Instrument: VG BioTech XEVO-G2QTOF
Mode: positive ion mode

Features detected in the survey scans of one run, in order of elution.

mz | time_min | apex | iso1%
435.248 | 5.71 | 7.2e2 | -
1251.629 | 5.71 | 5.4e2 | -
703.327 | 5.72 | 1.2e3 | -
449.223 | 5.72 | 1.2e3 | -
471.268 | 5.72 | 6.3e2 | -
439.280 | 5.72 | 5.8e2 | -
689.354 | 5.72 | 1.8e3 | 41
973.519 | 5.72 | 1.0e3 | -
501.323 | 5.72 | 8.8e2 | 33
971.509 | 5.72 | 8.7e2 | -
805.338 | 5.72 | 8.0e2 | 53
653.339 | 5.72 | 6.7e2 | -
431.221 | 5.72 | 5.9e2 | -
671.346 | 5.72 | 1.1e3 | 52
255.210 | 5.72 | 9.5e2 | -
749.383 | 5.72 | 9.5e2 | -
1269.633 | 5.72 | 8.5e2 | 98
273.221 | 5.72 | 7.3e2 | -
253.194 | 5.72 | 6.0e2 | -
532.331 | 5.72 | 5.6e2 | 34
1253.647 | 5.72 | 5.5e2 | 65
281.154 | 5.74 | 1.3e3 | -
1072.476 | 5.74 | 7.0e2 | -
450.235 | 5.74 | 6.3e2 | -
1333.607 | 5.74 | 1.4e3 | 62
784.413 | 5.74 | 1.4e3 | 48
805.349 | 5.75 | 6.7e2 | -
171.101 | 5.75 | 6.5e2 | -
1035.508 | 5.75 | 6.2e2 | -
749.370 | 5.75 | 8.3e2 | -
453.259 | 5.75 | 7.1e2 | -
416.244 | 5.75 | 5.5e2 | -
769.395 | 5.75 | 5.4e2 | -
1353.627 | 5.75 | 9.7e2 | -
1115.456 | 5.75 | 5.5e2 | -
749.381 | 5.75 | 5.4e2 | -
623.194 | 5.76 | 6.9e2 | -
689.369 | 5.76 | 5.4e2 | -
301.216 | 5.76 | 6.9e2 | -
590.281 | 5.76 | 1.3e3 | -
534.214 | 5.76 | 7.4e2 | 32
735.295 | 5.77 | 8.2e2 | -
1074.532 | 5.77 | 6.0e2 | -
570.234 | 5.77 | 9.9e2 | -
1092.520 | 5.77 | 8.0e2 | -
1173.448 | 5.77 | 6.5e2 | -
1074.495 | 5.77 | 8.1e2 | 35
267.175 | 5.77 | 7.6e2 | -
612.283 | 5.77 | 5.5e2 | -
297.190 | 5.77 | 6.6e2 | -
999.456 | 5.77 | 1.6e3 | -
1116.428 | 5.77 | 1.1e3 | 36
471.267 | 5.77 | 7.9e2 | -
397.217 | 5.77 | 7.2e2 | -
1085.478 | 5.77 | 1.0e3 | -
281.155 | 5.77 | 7.1e2 | -
488.275 | 5.78 | 1.6e3 | 26
1098.431 | 5.78 | 1.3e3 | -
595.293 | 5.78 | 5.7e2 | 37
1173.470 | 5.78 | 1.4e3 | -
1154.460 | 5.78 | 7.2e2 | -
938.507 | 5.78 | 7.0e2 | -
171.089 | 5.78 | 7.0e2 | -
1136.461 | 5.78 | 5.7e2 | 31
1115.433 | 5.78 | 1.8e3 | 62
513.196 | 5.78 | 1.8e3 | 37
1085.490 | 5.78 | 8.3e2 | -
465.231 | 5.78 | 7.7e2 | -
151.078 | 5.78 | 6.2e2 | -
416.231 | 5.78 | 1.4e3 | -
551.219 | 5.78 | 1.2e3 | 23
1000.473 | 5.78 | 7.3e2 | -
1136.444 | 5.78 | 6.1e2 | -
203.179 | 5.78 | 5.4e2 | -
1019.474 | 5.79 | 7.3e2 | -
471.273 | 5.79 | 6.6e2 | -
1097.426 | 5.79 | 2.0e3 | -
937.511 | 5.79 | 9.9e2 | 75
442.306 | 5.79 | 7.5e2 | -
1086.493 | 5.79 | 6.7e2 | -
1085.451 | 5.79 | 6.0e2 | -
1135.451 | 5.79 | 1.5e3 | -
1074.502 | 5.79 | 9.9e2 | -
1086.475 | 5.79 | 7.1e2 | -
1352.609 | 5.79 | 6.1e2 | -
201.164 | 5.79 | 5.5e2 | -
974.533 | 5.79 | 1.0e3 | -
1135.475 | 5.80 | 9.1e2 | -
397.214 | 5.80 | 7.1e2 | -
1169.963 | 5.80 | 1.0e3 | -
590.273 | 5.80 | 7.4e2 | -
1056.494 | 5.80 | 5.6e2 | -
1169.974 | 5.80 | 9.7e2 | 52
1116.453 | 5.80 | 8.5e2 | -
1055.528 | 5.81 | 6.5e2 | -
956.532 | 5.81 | 6.3e2 | -
1462.083 | 5.81 | 6.1e2 | 56
1037.469 | 5.81 | 1.2e3 | -
1404.592 | 5.81 | 5.6e2 | 44
1115.438 | 5.81 | 1.3e3 | -
